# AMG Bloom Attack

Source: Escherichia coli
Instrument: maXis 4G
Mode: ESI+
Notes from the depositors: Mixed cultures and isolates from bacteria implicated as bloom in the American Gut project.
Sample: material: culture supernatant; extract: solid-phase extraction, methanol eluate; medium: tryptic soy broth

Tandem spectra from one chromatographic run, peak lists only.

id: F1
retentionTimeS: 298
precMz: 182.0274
masses: [85.0498, 86.0696, 123.0541, 133.0400, 140.0316, 145.9882, 153.0678, 153.0971, 155.0729, 161.0503, 163.0137, 164.0190, 166.9737, 169.0009]
heights: [34, 64, 51, 48, 97, 33, 39, 100, 70, 36, 48, 64, 42, 34]

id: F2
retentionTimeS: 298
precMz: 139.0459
masses: [84.0645, 109.0427, 113.0674, 121.0382, 122.0510, 139.0464]
heights: [8, 13, 6, 35, 7, 100]

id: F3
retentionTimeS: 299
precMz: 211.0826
masses: [86.0694, 98.0306, 98.9911, 111.0240, 111.9936, 114.0588, 138.0920, 154.0289, 155.0363, 155.1080, 182.9573, 183.0932, 183.1386, 211.0826]
heights: [9, 11, 2, 1, 1, 1, 4, 10, 2, 4, 2, 5, 1, 100]

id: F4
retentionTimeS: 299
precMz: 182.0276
masses: [97.0457, 119.0292, 123.0595, 139.0333, 151.9606, 153.0961, 155.0685, 161.0246, 163.0415, 164.0240, 165.0453, 169.0119, 178.0662, 182.0292]
heights: [7, 12, 10, 7, 8, 28, 20, 10, 8, 21, 7, 32, 7, 100]

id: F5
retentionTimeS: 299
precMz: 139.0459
masses: [96.0406, 109.0429, 110.0512, 120.0353, 121.0402, 139.0453]
heights: [6, 7, 6, 6, 30, 100]

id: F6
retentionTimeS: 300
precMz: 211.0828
masses: [86.0704, 98.0323, 114.0567, 126.0837, 138.0859, 139.0908, 152.0244, 153.0196, 154.0297, 155.1110, 183.0956, 194.0605, 204.9393, 211.0824]
heights: [12, 8, 7, 2, 4, 2, 2, 3, 3, 3, 12, 2, 2, 100]

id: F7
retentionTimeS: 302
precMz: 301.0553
masses: [84.0169, 91.0273, 110.0415, 140.9586, 187.9747, 211.0815, 245.0112, 254.1855, 258.1844, 260.0376, 266.0722, 279.0438, 298.9781, 301.0571]
heights: [11, 13, 10, 9, 12, 10, 12, 14, 15, 9, 13, 11, 9, 100]

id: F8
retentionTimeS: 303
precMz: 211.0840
masses: [85.0182, 86.0712, 98.0308, 99.0368, 114.0585, 138.0878, 148.0535, 154.0305, 155.0382, 166.9738, 182.9940, 183.0974, 194.0610, 211.0827]
heights: [2, 18, 11, 2, 4, 4, 1, 9, 2, 2, 2, 11, 2, 100]

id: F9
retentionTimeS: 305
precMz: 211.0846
masses: [86.0713, 98.0312, 105.0012, 114.0574, 116.9560, 117.0392, 138.0910, 153.0289, 154.0325, 155.0388, 155.1120, 183.1000, 194.0611, 211.0845]
heights: [15, 7, 2, 3, 2, 2, 6, 2, 6, 2, 4, 8, 3, 100]

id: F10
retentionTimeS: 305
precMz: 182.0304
masses: [95.0570, 97.9619, 111.0608, 115.9714, 123.0556, 127.9025, 138.0819, 147.0317, 153.0945, 155.0786, 157.0174, 163.0336, 165.0528, 182.0301]
heights: [6, 6, 9, 13, 9, 6, 6, 7, 11, 20, 7, 6, 11, 100]

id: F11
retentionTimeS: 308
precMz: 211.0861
masses: [86.0718, 87.0746, 98.0324, 138.0678, 138.0928, 154.0304, 155.1117, 166.0803, 168.0936, 180.2106, 183.0956, 189.9730, 194.0625, 211.0852]
heights: [13, 3, 4, 3, 3, 12, 2, 3, 2, 2, 8, 2, 3, 100]

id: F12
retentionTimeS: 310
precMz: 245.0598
masses: [86.9376, 98.0317, 106.0337, 112.0203, 120.0489, 124.0522, 153.0251, 154.0296, 160.9446, 186.8983, 197.0762, 203.0822, 221.0964, 245.0615]
heights: [10, 19, 11, 12, 38, 22, 19, 13, 11, 11, 9, 15, 10, 100]

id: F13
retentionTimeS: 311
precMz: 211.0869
masses: [81.0486, 86.0713, 87.0762, 98.0315, 114.0581, 127.0487, 138.0886, 153.0215, 154.0301, 155.1145, 156.0934, 183.0981, 194.0695, 211.0878]
heights: [2, 16, 3, 11, 7, 2, 3, 3, 8, 5, 2, 7, 3, 100]

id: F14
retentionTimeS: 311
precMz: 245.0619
masses: [97.0778, 98.0308, 120.0480, 124.0545, 131.0787, 136.9495, 153.0216, 154.0299, 181.0421, 188.0221, 195.0583, 207.0858, 219.1158, 245.0620]
heights: [6, 9, 33, 6, 6, 8, 6, 9, 28, 9, 8, 7, 6, 100]

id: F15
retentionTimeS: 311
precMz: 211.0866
masses: [84.0520, 86.0703, 98.0313, 114.0608, 115.0637, 137.0357, 138.0891, 154.0326, 155.1051, 167.1072, 178.0557, 183.0971, 184.1030, 211.0863]
heights: [1, 13, 7, 3, 2, 2, 2, 7, 2, 1, 2, 4, 1, 100]

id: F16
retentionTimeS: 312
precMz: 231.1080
masses: [86.0725, 87.0690, 93.0428, 111.0869, 118.0542, 128.0333, 132.0655, 182.0552, 183.0737, 185.1253, 188.0732, 207.0513, 211.1820, 231.1090]
heights: [100, 20, 6, 7, 24, 6, 6, 8, 6, 7, 8, 7, 7, 22]

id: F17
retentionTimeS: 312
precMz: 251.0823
masses: [86.0749, 106.0245, 110.0425, 135.0570, 143.0300, 178.0849, 190.0823, 191.0481, 195.0455, 196.9495, 202.9491, 211.0828, 240.0477, 251.0829]
heights: [9, 7, 11, 7, 6, 12, 7, 7, 6, 9, 6, 12, 5, 100]

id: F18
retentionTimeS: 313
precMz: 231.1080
masses: [84.9349, 86.0735, 87.0762, 110.0439, 118.0555, 124.9589, 131.0322, 133.1414, 153.9552, 184.9111, 208.1939, 209.0341, 223.9863, 231.1107]
heights: [6, 100, 9, 7, 11, 6, 6, 6, 6, 7, 6, 6, 6, 35]

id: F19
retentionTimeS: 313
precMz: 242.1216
masses: [86.0739, 112.0450, 113.0308, 113.0703, 125.0358, 130.9582, 145.9886, 180.1018, 181.0473, 195.9405, 225.0934, 228.0368, 229.0498, 242.1219]
heights: [26, 13, 11, 10, 10, 9, 9, 10, 20, 12, 30, 17, 13, 100]

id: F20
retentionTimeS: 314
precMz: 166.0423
masses: [84.9358, 84.9515, 102.9417, 103.0289, 109.0152, 110.0416, 120.0485, 121.0517, 124.0390, 126.0416, 131.0100, 143.0061, 147.0521, 166.0390]
heights: [7, 10, 6, 7, 8, 7, 100, 13, 7, 8, 9, 8, 6, 23]

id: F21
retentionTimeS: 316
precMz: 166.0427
masses: [84.9350, 97.0499, 107.9962, 118.9173, 120.0458, 121.9264, 122.0528, 137.0482, 137.0609, 139.0825, 140.9475, 147.0586, 149.0328, 152.0148]
heights: [27, 11, 11, 10, 100, 8, 13, 8, 11, 11, 9, 13, 12, 7]

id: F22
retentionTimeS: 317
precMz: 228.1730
masses: [86.0719, 110.0428, 110.9449, 113.0643, 139.0980, 148.0494, 155.0198, 166.8670, 179.8987, 179.9235, 181.0481, 182.0021, 199.1327, 228.1708]
heights: [13, 7, 7, 8, 10, 10, 7, 10, 6, 9, 29, 10, 9, 100]

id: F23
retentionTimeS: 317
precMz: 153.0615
masses: [97.0509, 110.0313, 123.0487, 130.9874, 134.0211, 135.0577, 136.0580, 137.0107, 153.0626]
heights: [6, 19, 8, 7, 8, 22, 12, 6, 100]

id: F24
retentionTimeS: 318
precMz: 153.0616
masses: [77.9952, 93.0079, 107.0294, 122.0570, 133.0403, 135.0588, 136.0605, 138.8647, 151.1087, 153.0619]
heights: [15, 13, 8, 13, 6, 15, 8, 12, 12, 100]

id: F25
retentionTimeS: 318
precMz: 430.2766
masses: [88.0812, 90.9531, 97.0705, 110.0436, 132.9286, 140.9601, 146.0706, 219.0570, 232.8846, 233.0676, 311.2116, 311.2633, 312.2152, 430.2794]
heights: [4, 4, 5, 4, 4, 4, 4, 5, 5, 8, 100, 4, 35, 93]

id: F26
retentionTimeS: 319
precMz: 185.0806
masses: [86.0750, 108.0594, 111.0608, 114.9240, 128.9184, 132.9337, 133.0019, 138.0346, 143.0266, 157.0923, 163.9230, 163.9529, 175.0315, 185.0789]
heights: [61, 15, 18, 18, 14, 18, 21, 15, 16, 15, 18, 16, 14, 100]

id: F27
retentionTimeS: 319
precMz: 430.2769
masses: [81.0558, 196.9622, 210.9165, 233.0740, 251.8488, 264.0727, 311.2142, 312.2096, 313.2245, 326.0696, 359.9298, 383.9738, 384.7981, 430.2788]
heights: [4, 4, 3, 4, 3, 3, 100, 11, 3, 4, 4, 3, 4, 74]

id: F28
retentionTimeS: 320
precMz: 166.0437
masses: [84.9391, 93.0424, 103.0274, 119.0220, 120.0493, 123.0598, 124.0514, 125.9491, 138.0464, 139.0453, 139.0858, 139.9927, 150.0228, 161.9642]
heights: [31, 5, 16, 6, 100, 9, 6, 7, 19, 10, 8, 6, 8, 7]

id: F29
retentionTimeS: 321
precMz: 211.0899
masses: [86.0727, 98.0344, 114.0632, 138.0890, 139.0966, 142.0270, 147.0497, 153.0260, 154.0354, 167.1126, 183.1038, 193.0493, 209.0723, 211.0892]
heights: [12, 4, 4, 7, 2, 1, 2, 1, 7, 2, 6, 1, 2, 100]

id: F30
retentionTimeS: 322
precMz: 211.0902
masses: [86.0752, 95.0635, 98.0318, 114.0598, 127.0535, 138.0921, 153.0813, 154.0319, 155.1120, 159.9588, 183.0962, 189.0340, 194.0700, 211.0898]
heights: [16, 2, 3, 5, 2, 5, 2, 6, 3, 2, 3, 2, 2, 100]
